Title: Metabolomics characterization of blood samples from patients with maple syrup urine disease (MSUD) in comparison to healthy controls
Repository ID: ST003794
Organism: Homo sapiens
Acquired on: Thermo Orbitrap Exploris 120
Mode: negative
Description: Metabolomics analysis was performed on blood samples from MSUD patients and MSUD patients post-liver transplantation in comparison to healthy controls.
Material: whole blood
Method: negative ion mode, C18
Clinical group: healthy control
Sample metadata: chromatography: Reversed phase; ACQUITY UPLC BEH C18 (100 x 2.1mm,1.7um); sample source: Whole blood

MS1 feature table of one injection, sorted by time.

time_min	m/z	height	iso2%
3.78	149.0242	1.7e5	-
3.79	158.9392	4.0e5	-
3.79	148.0278	1.1e5	-
3.80	78.9189	6.8e5	-
3.80	80.9168	6.8e5	-
3.80	143.9915	9.4e4	-
3.80	264.9521	5.6e4	-
3.81	345.0156	5.3e4	-
3.82	116.9286	6.5e5	-
3.82	206.9004	8.8e4	-
3.82	387.0263	5.4e4	-
3.82	204.8997	6.1e4	-
3.85	116.9286	7.5e5	-
3.85	80.9168	6.9e5	-
3.86	99.0064	6.5e4	-
3.86	100.9336	4.3e5	-
3.86	203.9008	5.7e4	-
3.88	80.9168	6.8e5	-
3.88	158.8931	8.8e4	-
3.89	216.8538	3.6e5	-
3.89	156.8949	1.4e5	-
3.90	80.9168	6.8e5	-
3.90	127.0013	3.3e5	-
3.91	93.0207	2.1e5	-
3.91	80.9168	6.8e5	-
3.91	78.9189	6.7e5	-
3.91	164.8955	1.0e5	-
3.92	127.0013	3.0e5	-
3.93	203.0822	3.7e5	-
3.94	159.9392	3.5e5	-
3.94	216.8538	3.9e5	-
3.95	161.8941	1.2e5	-
3.95	80.9168	6.9e5	-
3.95	203.0822	3.7e5	-
3.96	158.8932	1.2e5	-
3.97	80.9168	6.8e5	-
3.97	78.9189	6.5e5	-
3.97	117.9287	1.3e5	-
3.99	78.9189	6.9e5	-
4.00	80.9168	6.8e5	-
4.00	262.8188	6.6e4	-
4.00	162.8935	3.3e5	-
4.01	216.8538	3.7e5	-
4.01	127.0013	2.9e5	-
4.01	158.8932	1.2e5	-
4.02	161.8941	1.4e5	-
4.02	80.9168	7.2e5	-
4.02	78.9189	6.7e5	-
4.04	127.0013	2.8e5	-
4.04	100.9336	3.4e5	-
4.04	158.8931	1.2e5	-
4.04	130.9442	3.2e5	-
4.04	240.8708	6.7e4	-
4.05	160.8928	2.4e5	-
4.05	93.0207	2.1e5	-
4.05	204.9040	7.4e4	-
4.05	225.1245	3.7e5	-
4.05	162.8935	3.5e5	-
4.06	127.0013	2.9e5	-
4.06	156.8949	2.1e5	-
4.06	164.8955	1.4e5	-
4.06	158.8932	1.4e5	-
4.06	161.8941	1.4e5	-
4.06	78.9189	7.1e5	-
4.08	159.8939	2.3e5	-
4.09	89.0244	3.1e5	-
4.09	130.9442	3.0e5	-
4.09	162.8935	3.4e5	-
4.09	166.9937	1.3e5	-
4.09	100.9336	3.2e5	-
4.09	127.0013	2.7e5	-
4.09	161.8941	1.4e5	-
4.10	80.9168	7.2e5	-
4.12	162.8935	3.1e5	-
4.12	158.8932	1.2e5	-
4.13	80.9168	7.0e5	-
4.13	216.8538	3.6e5	-
4.13	130.9442	3.0e5	-
4.13	78.9189	6.8e5	-
4.13	234.9759	3.1e5	-
4.13	160.0378	1.9e5	-
4.14	80.9168	6.8e5	-
4.15	134.8947	3.0e5	-
4.15	135.0425	1.3e5	-
4.16	166.9937	1.4e5	-
4.16	158.8932	1.1e5	-
4.16	177.9682	7.9e4	-
4.17	80.9168	7.2e5	-
4.18	216.8538	3.5e5	-
4.18	100.9336	3.1e5	-
4.19	80.9168	7.1e5	-
4.19	234.9758	3.9e5	-
4.19	161.0456	1.3e5	-
4.19	187.0099	7.9e4	-
4.20	130.9442	2.7e5	-
4.20	127.0013	2.6e5	-
4.20	80.9168	7.1e5	-
4.22	93.0207	2.1e5	-
4.22	66.0098	1.7e5	-
4.22	127.0013	2.7e5	-
4.22	136.8917	1.2e5	-
4.22	117.9287	1.6e5	-
4.23	78.9189	7.1e5	-
4.23	162.8935	2.4e5	-
4.23	100.9336	2.9e5	-
4.24	126.9647	7.5e5	-
4.25	156.8949	1.3e5	-
4.26	80.9168	7.5e5	-
4.26	161.0456	1.1e5	-
4.26	141.0170	6.1e5	-
4.27	100.9336	2.7e5	-
4.27	166.9937	1.3e5	-
4.27	93.0207	2.0e5	-
4.27	112.0153	7.2e4	-
4.28	89.0244	2.8e5	-
4.28	134.8949	2.6e5	-
4.28	127.0013	2.5e5	-
4.29	117.9287	1.6e5	-
4.30	141.0170	5.8e5	-
4.31	93.0207	2.1e5	-
4.31	156.8949	1.0e5	-
4.31	78.9189	7.1e5	-
4.31	225.1245	3.4e5	-
4.33	127.0013	2.6e5	-
4.34	234.9758	7.6e5	-
4.34	141.0170	6.2e5	-
4.34	120.0316	3.7e5	-
4.34	161.0456	1.3e5	-
4.34	156.8949	1.0e5	-
4.35	117.9287	1.8e5	-
4.36	100.9336	2.5e5	-
4.36	127.0013	2.4e5	-
4.36	66.0098	1.7e5	-
4.36	166.9937	1.3e5	-
4.36	93.0207	2.1e5	-
4.38	80.9168	7.4e5	-
4.38	135.0425	1.3e5	-
4.39	216.8538	4.4e5	-
4.39	127.0013	2.4e5	-
4.39	78.9189	7.4e5	-
4.39	160.0378	1.9e5	-
4.40	117.9287	2.0e5	-
4.40	80.9168	7.5e5	-
4.40	100.9336	2.3e5	-
4.41	130.9444	1.7e5	-
4.44	89.0244	2.8e5	-
4.44	100.9336	2.5e5	-
4.44	117.9287	2.1e5	-
4.45	127.0013	2.3e5	-
4.45	78.9189	6.7e5	-
4.45	217.0031	5.7e5	-
4.45	93.0207	2.2e5	-
4.46	130.9442	1.8e5	-
4.46	66.0098	1.7e5	-
4.46	166.9937	1.3e5	-
4.48	89.0244	2.7e5	-
4.48	160.0378	1.9e5	-
4.48	112.0153	7.1e4	-
4.49	78.9189	7.2e5	-
4.50	100.9336	2.2e5	-
4.50	93.0206	1.9e5	-
4.50	166.9937	1.3e5	-
4.51	141.0170	5.7e5	-
4.51	117.9287	2.3e5	-
4.51	161.0456	1.2e5	-
4.53	158.9392	2.3e5	-
4.54	177.9682	4.4e5	-
4.54	225.1245	3.7e5	-
4.55	141.0170	5.1e5	-
4.55	100.9336	2.2e5	-
4.56	78.9189	7.4e5	-
4.56	159.9392	3.1e5	-
4.56	93.0207	2.1e5	-
4.56	166.9937	1.4e5	-
4.57	160.0378	1.8e5	-
4.57	66.0098	1.8e5	-
4.58	93.0207	2.2e5	-
4.58	78.9189	7.3e5	-
4.58	141.0170	5.2e5	-
4.58	158.9392	2.6e5	-
4.58	100.9336	2.3e5	-
4.59	159.9392	3.3e5	-
4.59	127.0014	2.2e5	-
4.61	177.9682	5.6e5	-
4.61	141.0170	5.3e5	-
4.61	158.9392	2.8e5	-
4.61	100.9336	2.1e5	-
4.62	118.0159	8.0e4	-
4.62	117.9287	2.8e5	-
4.62	127.0014	2.2e5	-
4.63	112.0153	6.8e4	-
4.63	78.9189	7.4e5	-
4.63	216.8538	6.4e5	-
4.63	176.9704	8.8e4	-
4.63	93.0207	2.1e5	-
4.64	141.0169	5.0e5	-
4.65	160.0378	2.0e5	-
4.66	217.0031	7.5e5	-
4.66	78.9189	7.3e5	-
4.66	141.0169	5.3e5	-
4.67	177.9682	6.4e5	-
4.67	93.0207	2.1e5	-
4.67	66.0098	1.8e5	-
4.67	166.9937	1.2e5	-
4.67	114.9341	1.4e5	-
4.68	100.9336	2.3e5	-
4.68	93.0207	2.2e5	-
4.68	161.0217	8.5e4	-
4.69	135.0430	1.1e5	-
4.69	78.9189	7.5e5	-
4.69	176.9703	9.7e4	-
4.70	216.8538	6.6e5	-
4.70	162.8935	1.0e5	-
4.70	160.0379	1.7e5	-
4.71	216.8538	6.6e5	-
4.71	203.0822	4.3e5	-
4.72	78.9189	7.3e5	-
4.72	117.9287	3.0e5	-
4.72	159.9392	3.3e5	-
4.72	66.0098	1.8e5	-
4.73	177.9682	6.7e5	-
4.73	216.8538	6.9e5	-
4.73	141.0170	5.2e5	-
4.73	100.9336	2.3e5	-
4.74	78.9189	7.4e5	-
4.74	89.0244	2.7e5	-
4.74	93.0207	2.2e5	-
4.74	235.9707	5.6e4	-
4.75	127.0014	1.9e5	-
4.75	80.9168	7.6e5	-
4.75	78.9189	7.3e5	-
4.75	141.0170	5.2e5	-
4.76	66.0098	1.8e5	-
4.77	216.8538	7.1e5	-
4.77	176.9703	1.1e5	-
4.77	118.9269	8.0e4	-
4.77	158.9392	3.2e5	-
4.78	78.9189	7.3e5	-
4.80	158.9392	3.9e5	-
4.80	216.8538	7.2e5	-
4.81	100.9336	2.3e5	-
4.81	174.9547	2.5e5	-
4.82	78.9189	7.6e5	-
4.82	66.0098	1.8e5	-
4.84	216.8538	7.2e5	-
4.84	141.0169	5.0e5	-
4.84	93.0207	2.2e5	-
4.84	114.9341	1.4e5	-
4.85	127.0014	2.1e5	-
4.86	160.0379	1.9e5	-
4.86	66.0098	1.8e5	-
4.86	163.9526	7.1e4	-
4.87	112.0153	6.7e4	-
4.87	158.9392	3.6e5	-
4.87	117.9287	3.2e5	-
4.87	100.9336	2.6e5	-
4.87	121.0156	9.9e4	-
4.88	176.9501	1.0e5	-
4.89	78.9189	7.5e5	-
4.90	216.8538	7.4e5	-
4.90	93.0207	2.4e5	-
4.91	89.0244	2.5e5	-
4.91	100.9336	2.4e5	-
4.91	158.9392	3.7e5	-
4.91	176.9703	1.2e5	-
4.91	121.0295	5.9e4	-
4.93	121.0156	9.0e4	-
4.94	158.9392	4.0e5	-
4.94	66.0098	1.8e5	-
4.95	126.9647	7.6e5	-
4.97	216.8538	7.3e5	-
4.98	78.9189	7.6e5	-
4.98	221.9580	7.2e5	-
4.98	176.9703	1.3e5	-
4.98	120.0316	3.8e5	-
